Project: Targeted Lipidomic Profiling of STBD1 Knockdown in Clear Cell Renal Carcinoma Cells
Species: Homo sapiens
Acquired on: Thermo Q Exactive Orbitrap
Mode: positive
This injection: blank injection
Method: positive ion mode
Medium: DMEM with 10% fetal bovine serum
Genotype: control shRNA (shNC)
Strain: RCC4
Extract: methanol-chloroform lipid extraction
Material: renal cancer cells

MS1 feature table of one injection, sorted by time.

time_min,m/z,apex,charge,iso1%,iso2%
3.07,249.206,1.7e4,-,-,-
3.10,810.605,2.0e5,2,90,-
3.10,598.490,5.9e4,1,45,-
3.10,658.487,4.7e4,3,82,-
3.10,272.222,3.1e4,-,-,-
3.10,439.321,3.1e4,-,-,-
3.10,721.860,2.9e4,-,-,-
3.10,707.185,2.8e4,3,108,-
3.10,691.419,2.2e4,-,-,-
3.13,271.227,2.8e5,1,18,-
3.13,445.400,2.1e5,1,28,-
3.13,209.154,1.2e5,1,12,-
3.13,220.167,1.1e5,-,-,-
3.13,573.557,7.4e4,1,48,-
3.13,793.629,5.5e4,1,54,-
3.13,854.578,5.0e4,1,54,-
3.13,487.448,4.8e4,1,33,-
3.13,643.811,4.2e4,3,110,-
3.13,340.321,4.1e4,-,-,-
3.13,554.463,3.9e4,1,35,-
3.13,208.170,3.7e4,-,-,-
3.13,677.834,3.6e4,1,39,-
3.13,354.410,3.6e4,-,-,-
3.13,378.277,2.7e4,-,-,-
3.13,956.700,2.7e4,2,101,-
3.13,755.883,2.6e4,-,-,-
3.13,491.375,2.1e4,2,60,-
3.13,239.225,2.1e4,-,-,-
3.13,406.255,1.7e4,-,-,-
3.16,430.364,3.4e5,1,23,-
3.16,211.169,2.8e5,-,-,-
3.16,431.385,2.5e5,1,26,5
3.16,226.180,1.8e5,-,-,-
3.16,227.212,1.5e5,-,-,-
3.16,287.222,1.4e5,1,23,-
3.16,294.168,1.1e5,1,19,-
3.16,236.162,1.1e5,-,-,-
3.16,237.149,1.1e5,-,-,-
3.16,222.183,1.1e5,1,15,-
3.16,210.185,8.4e4,-,-,-
3.16,334.308,7.4e4,1,27,-
3.16,227.164,7.3e4,-,-,-
3.16,229.180,6.4e4,-,-,-
3.16,249.170,5.9e4,-,-,-
3.16,264.157,4.9e4,-,-,-
3.16,459.416,4.4e4,1,32,-
3.16,614.461,3.2e4,3,124,-
3.16,248.162,2.3e4,-,-,-
3.16,877.594,1.8e4,-,-,-
3.18,391.342,2.3e5,1,26,-
3.18,417.369,1.4e5,1,30,-
3.18,270.243,1.2e5,-,-,-
3.18,298.347,1.2e5,1,21,-
3.18,245.175,7.3e4,-,-,-
3.18,565.763,4.7e4,1,35,-
3.18,473.432,4.5e4,1,37,-
3.18,429.298,4.4e4,-,-,-
3.18,408.369,4.2e4,-,-,-
3.18,877.092,4.0e4,-,-,-
3.18,510.437,3.1e4,-,-,-
3.18,430.389,2.9e4,-,-,-
3.18,760.554,2.6e4,-,-,-
3.18,1030.248,2.3e4,-,-,-
3.18,741.208,2.3e4,3,104,-
3.18,771.646,2.0e4,-,-,-
3.21,468.346,1.0e5,1,29,-
3.21,855.079,4.8e4,2,56,-
3.21,861.640,3.9e4,2,101,-
3.21,756.217,3.7e4,-,-,-
3.21,629.136,3.4e4,3,132,-
3.21,599.786,2.8e4,-,-,-
3.21,580.438,2.5e4,3,78,-
3.23,538.445,1.4e5,1,37,-
3.23,678.169,4.5e4,-,-,-
3.23,935.188,3.0e4,2,77,-
3.23,726.867,2.8e4,-,-,-
3.23,663.828,2.6e4,-,-,-
3.23,539.350,2.2e4,-,-,-
3.23,862.644,2.1e4,2,53,-
3.23,756.552,2.1e4,-,-,-
3.26,839.627,1.6e5,-,-,-
3.26,832.565,5.2e4,2,78,-
3.26,692.510,3.4e4,3,114,-
3.26,368.426,2.9e4,1,33,-
3.29,811.555,2.2e4,-,-,-
3.29,474.314,2.0e4,-,-,-
3.32,412.416,6.1e4,1,30,-
3.32,810.552,4.2e4,2,100,-
3.32,560.087,2.6e4,3,97,-
3.35,529.531,1.8e5,1,41,6
3.35,840.129,1.6e5,2,56,-
3.35,439.340,7.0e4,1,23,-
3.35,562.484,4.2e4,1,32,-
3.35,912.674,3.0e4,2,85,-
3.35,310.311,2.3e4,-,-,-
3.35,615.130,2.0e4,-,-,-
3.38,565.366,8.0e4,1,34,-
3.38,788.539,5.5e4,2,79,-
3.38,566.097,3.8e4,3,67,-
3.38,890.661,3.4e4,-,-,-
3.38,678.503,2.2e4,-,-,-
3.38,569.331,1.8e4,1,38,-
3.40,663.159,3.9e4,3,100,-
3.40,726.533,3.5e4,1,47,-
3.40,579.769,2.5e4,-,-,-
3.40,727.202,2.0e4,3,79,-
3.43,386.400,5.3e4,1,29,-
3.43,985.722,1.8e4,2,108,-
3.43,963.708,1.8e4,-,-,-
3.46,766.525,4.3e4,2,99,-
3.46,633.808,3.0e4,-,-,-
3.49,328.321,7.4e4,1,23,-
3.49,340.394,3.0e4,-,-,-
3.49,711.857,3.0e4,3,112,-
3.51,457.287,1.6e5,1,31,5
3.51,423.468,1.1e5,1,28,-
3.51,558.408,1.1e5,1,40,-
3.51,479.270,6.8e4,1,31,-
3.51,544.393,4.8e4,1,33,19
3.51,744.512,4.6e4,2,69,-
3.51,298.311,4.3e4,1,18,-
3.51,648.484,3.3e4,3,106,-
3.51,891.163,3.1e4,2,64,-
3.51,600.120,2.8e4,-,-,-
3.51,322.347,2.6e4,-,-,-
3.51,495.243,1.8e4,-,-,-
3.54,870.153,3.3e4,-,-,-
3.54,964.210,2.3e4,2,64,-
3.54,760.890,1.9e4,-,-,-
3.57,868.648,1.6e5,2,90,-
3.57,585.110,8.2e4,3,94,-
3.57,425.198,4.0e4,-,-,-
3.57,697.182,2.5e4,3,137,-
3.57,619.468,2.3e4,3,78,-
3.60,722.499,2.9e4,2,85,-
3.63,316.310,1.9e5,2,39,-
3.63,455.335,3.5e4,-,-,-
3.63,634.477,1.8e4,3,59,-
3.66,869.652,8.0e4,-,-,-
3.66,284.295,4.6e4,-,-,-
3.66,634.143,3.2e4,-,-,-
3.66,579.435,2.6e4,-,-,-
3.66,941.697,2.3e4,2,128,-
3.66,339.288,2.2e4,-,-,-
3.66,409.293,1.9e4,-,-,-
3.66,700.987,1.7e4,-,-,-
3.68,453.229,3.4e5,1,16,-
3.68,439.214,1.9e5,1,16,-
3.68,352.109,1.4e5,-,-,-
3.68,338.093,5.5e4,-,-,-
3.68,631.612,4.9e4,1,35,-
3.68,552.404,3.3e4,1,34,-
3.68,682.507,3.2e4,3,98,-
3.68,588.534,3.1e4,-,-,-
3.68,920.184,2.9e4,-,-,-
3.68,628.196,2.6e4,1,59,39
3.68,261.131,2.5e4,-,-,-
3.68,411.309,2.0e4,-,-,-
3.68,1014.742,1.8e4,2,106,-
3.68,942.699,1.7e4,-,-,-
3.71,605.461,2.9e4,-,-,-
3.74,667.831,3.2e4,3,94,-
3.74,700.485,2.3e4,1,43,-
3.74,294.770,2.2e4,2,42,-
3.77,607.576,2.3e4,1,38,-
3.77,731.205,1.9e4,3,146,-
3.80,585.594,5.5e4,1,38,-
3.80,919.682,2.7e4,-,-,-
3.80,619.133,2.3e4,1,36,-
3.80,731.873,1.7e4,-,-,-
3.83,604.457,9.4e4,3,106,-
3.83,598.782,2.9e4,-,-,-
3.83,716.528,1.9e4,3,143,-
3.83,678.473,1.8e4,2,58,-
3.85,602.464,8.5e4,1,41,-
3.85,747.536,1.8e4,2,70,-
3.88,427.340,3.7e4,-,-,-
3.88,266.173,2.5e4,-,-,-
3.88,546.438,1.9e4,1,42,-
3.91,897.669,1.3e5,2,113,-
3.91,651.405,1.1e5,1,43,11
3.91,310.311,1.1e5,1,17,-
3.91,423.345,8.3e4,1,32,-
3.91,673.387,5.9e4,1,40,-
3.91,383.352,5.4e4,-,-,-
3.91,653.156,2.6e4,3,106,-
3.91,725.522,2.4e4,2,71,-
3.91,502.317,2.4e4,-,-,-
3.91,365.342,2.1e4,-,-,-
3.91,295.957,2.1e4,-,-,-
3.91,970.717,1.9e4,2,101,-
3.91,790.560,1.9e4,-,-,-
3.91,816.577,1.8e4,-,-,-
3.91,217.045,1.8e4,-,-,-
3.94,702.188,2.8e4,-,-,-
3.94,559.362,2.5e4,-,-,-
3.94,488.301,1.8e4,-,-,-
3.97,599.117,2.5e4,-,-,-
3.97,428.386,2.1e4,-,-,-
3.97,529.345,2.0e4,-,-,-
